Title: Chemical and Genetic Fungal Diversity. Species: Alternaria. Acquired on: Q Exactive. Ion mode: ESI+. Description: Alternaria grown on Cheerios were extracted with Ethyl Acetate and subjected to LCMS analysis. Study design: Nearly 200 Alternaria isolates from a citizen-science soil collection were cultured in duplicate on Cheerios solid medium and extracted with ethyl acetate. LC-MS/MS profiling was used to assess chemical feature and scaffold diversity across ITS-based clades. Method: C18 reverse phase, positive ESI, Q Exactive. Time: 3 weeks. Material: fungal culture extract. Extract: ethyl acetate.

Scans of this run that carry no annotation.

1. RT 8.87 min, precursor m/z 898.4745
81.070 (0.05)
95.085 (0.04)
184.073 (0.07)
333.088 (0.08)
354.062 (0.05)
398.140 (0.16)
412.157 (0.13)
416.153 (0.05)
430.173 (0.04)
446.302 (0.06)
464.314 (0.05)
466.329 (0.09)
470.197 (0.17)
474.333 (1.00)
475.336 (0.29)
484.214 (0.15)
487.201 (0.08)
488.208 (0.10)
501.218 (0.05)
502.225 (0.09)
511.223 (0.07)
525.239 (0.06)
683.296 (0.06)
755.368 (0.06)
827.426 (0.17)
828.426 (0.06)
855.456 (0.06)
898.469 (0.25)

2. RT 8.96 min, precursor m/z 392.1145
57.070 (0.02)
69.070 (0.07)
83.085 (0.02)
149.023 (0.09)
237.085 (0.06)
265.080 (0.05)
292.066 (0.02)
293.074 (0.07)
293.111 (0.04)
303.095 (0.03)
307.091 (0.04)
320.112 (0.02)
321.106 (1.00)
322.109 (0.31)
323.112 (0.02)
335.085 (0.16)
336.088 (0.05)
349.101 (0.16)
350.104 (0.05)
363.117 (0.04)
392.114 (0.25)

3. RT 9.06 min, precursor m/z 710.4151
57.070 (0.03)
69.070 (0.06)
81.070 (0.03)
262.099 (0.04)
304.109 (0.04)
314.093 (0.04)
318.161 (0.03)
328.145 (0.02)
332.104 (0.07)
342.089 (0.11)
342.157 (0.04)
346.156 (0.40)
347.159 (0.05)
360.099 (0.05)
362.078 (0.07)
374.151 (0.08)
380.184 (0.04)
383.127 (0.04)
388.166 (0.06)
398.150 (0.18)
399.154 (0.03)
401.137 (0.11)
402.140 (0.02)
416.161 (0.86)
417.165 (0.12)
418.148 (0.03)
419.142 (0.05)
710.415 (1.00)

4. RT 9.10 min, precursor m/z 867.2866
111.080 (0.05)
235.015 (0.07)
263.083 (0.07)
266.070 (0.04)
267.078 (0.03)
273.111 (0.07)
291.078 (0.53)
292.081 (0.04)
304.049 (0.02)
307.099 (0.04)
309.088 (0.81)
310.091 (0.06)
333.088 (1.00)
334.091 (0.09)
336.134 (0.03)
371.103 (0.04)
389.112 (0.02)
391.130 (0.21)
392.133 (0.02)
433.140 (0.17)
435.156 (0.03)
589.137 (0.02)
641.169 (0.02)
699.211 (0.03)

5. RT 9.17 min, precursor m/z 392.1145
57.070 (0.03)
69.070 (0.11)
71.085 (0.02)
81.070 (0.03)
83.085 (0.03)
95.085 (0.02)
149.023 (0.10)
237.085 (0.07)
265.080 (0.05)
267.174 (0.05)
292.066 (0.02)
293.074 (0.07)
293.111 (0.04)
303.096 (0.03)
307.091 (0.04)
320.112 (0.02)
321.106 (1.00)
322.109 (0.32)
323.112 (0.03)
335.085 (0.16)
336.089 (0.05)
349.101 (0.16)
350.104 (0.05)
363.117 (0.04)
376.088 (0.02)
392.114 (0.26)

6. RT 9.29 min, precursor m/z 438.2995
57.070 (0.03)
69.033 (0.03)
69.070 (0.12)
81.070 (0.05)
83.085 (0.05)
86.096 (0.04)
95.085 (0.05)
107.085 (0.04)
109.101 (0.04)
119.085 (0.06)
121.101 (0.06)
123.117 (0.08)
133.101 (0.04)
135.116 (0.03)
147.117 (0.03)
165.127 (0.05)
166.086 (0.05)
184.096 (0.03)
201.127 (0.04)
203.106 (0.03)
219.137 (0.03)
220.169 (0.12)
234.185 (0.13)
272.164 (0.03)
316.190 (0.03)
325.214 (0.03)
420.287 (0.04)
438.296 (1.00)

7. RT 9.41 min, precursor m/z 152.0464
78.999 (0.04)
88.004 (0.43)
89.002 (0.12)
97.009 (0.19)
98.007 (0.05)
100.014 (0.08)
110.060 (0.08)
111.020 (1.00)
112.018 (0.29)
115.964 (0.11)
117.959 (0.03)
133.974 (0.06)
138.980 (0.06)

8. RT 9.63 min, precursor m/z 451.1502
55.054 (0.03)
57.070 (0.03)
68.997 (0.04)
69.070 (0.05)
83.049 (0.05)
83.085 (0.03)
101.060 (0.03)
125.060 (0.03)
143.070 (0.04)
155.070 (0.03)
163.133 (0.02)
207.020 (0.05)
235.015 (0.23)
236.018 (0.02)
249.031 (0.04)
251.179 (0.04)
263.083 (0.27)
266.070 (0.09)
267.077 (0.07)
273.112 (0.15)
291.078 (1.00)
292.081 (0.11)
309.088 (0.98)
310.091 (0.10)
354.062 (0.28)
355.069 (0.05)
407.123 (0.04)
411.095 (0.09)

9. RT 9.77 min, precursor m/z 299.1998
69.970 (0.05)
81.070 (0.09)
93.070 (0.05)
95.086 (0.08)
107.085 (0.21)
131.085 (0.06)
133.101 (0.08)
143.085 (0.20)
145.101 (0.35)
155.085 (0.16)
157.101 (0.07)
171.080 (0.06)
173.096 (0.94)
174.099 (0.06)
183.116 (0.10)
193.101 (0.10)
197.132 (0.09)
207.116 (0.08)
211.112 (0.06)
223.147 (0.06)
239.179 (0.69)
240.182 (0.08)
249.163 (0.31)
259.059 (0.10)
267.174 (0.89)
268.178 (0.10)
281.189 (0.06)
299.202 (1.00)

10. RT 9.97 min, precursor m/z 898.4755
396.124 (0.29)
398.141 (0.97)
398.267 (0.16)
410.141 (0.25)
412.158 (0.88)
416.151 (0.33)
430.169 (0.30)
440.189 (0.18)
451.114 (0.30)
469.191 (0.16)
470.198 (1.00)
471.205 (0.22)
484.214 (0.93)
485.219 (0.20)
487.201 (0.38)
488.208 (0.65)
501.217 (0.38)
502.224 (0.61)
511.224 (0.52)
525.240 (0.47)
593.229 (0.22)
595.284 (0.19)
683.297 (0.37)
755.368 (0.28)
827.426 (0.91)
828.430 (0.31)
855.458 (0.30)
898.476 (0.99)

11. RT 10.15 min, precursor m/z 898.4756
396.124 (0.17)
398.140 (0.60)
410.142 (0.17)
412.157 (0.56)
416.151 (0.21)
430.169 (0.20)
440.189 (0.12)
451.115 (0.19)
469.190 (0.12)
470.197 (0.65)
471.203 (0.14)
484.213 (0.65)
485.220 (0.14)
487.201 (0.28)
488.208 (0.45)
501.217 (0.29)
502.224 (0.42)
511.224 (0.30)
525.240 (0.29)
593.227 (0.14)
595.284 (0.13)
683.296 (0.30)
755.368 (0.23)
827.426 (0.90)
828.429 (0.31)
855.457 (0.30)
880.464 (0.12)
898.475 (1.00)

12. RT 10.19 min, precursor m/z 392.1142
69.070 (0.04)
149.023 (0.10)
237.085 (0.07)
265.080 (0.04)
268.182 (0.03)
292.067 (0.02)
293.074 (0.07)
293.111 (0.04)
303.095 (0.03)
307.092 (0.04)
320.111 (0.02)
321.106 (1.00)
322.109 (0.34)
323.111 (0.03)
335.085 (0.15)
336.088 (0.05)
349.101 (0.13)
350.104 (0.05)
363.117 (0.04)
376.088 (0.02)
392.115 (0.24)
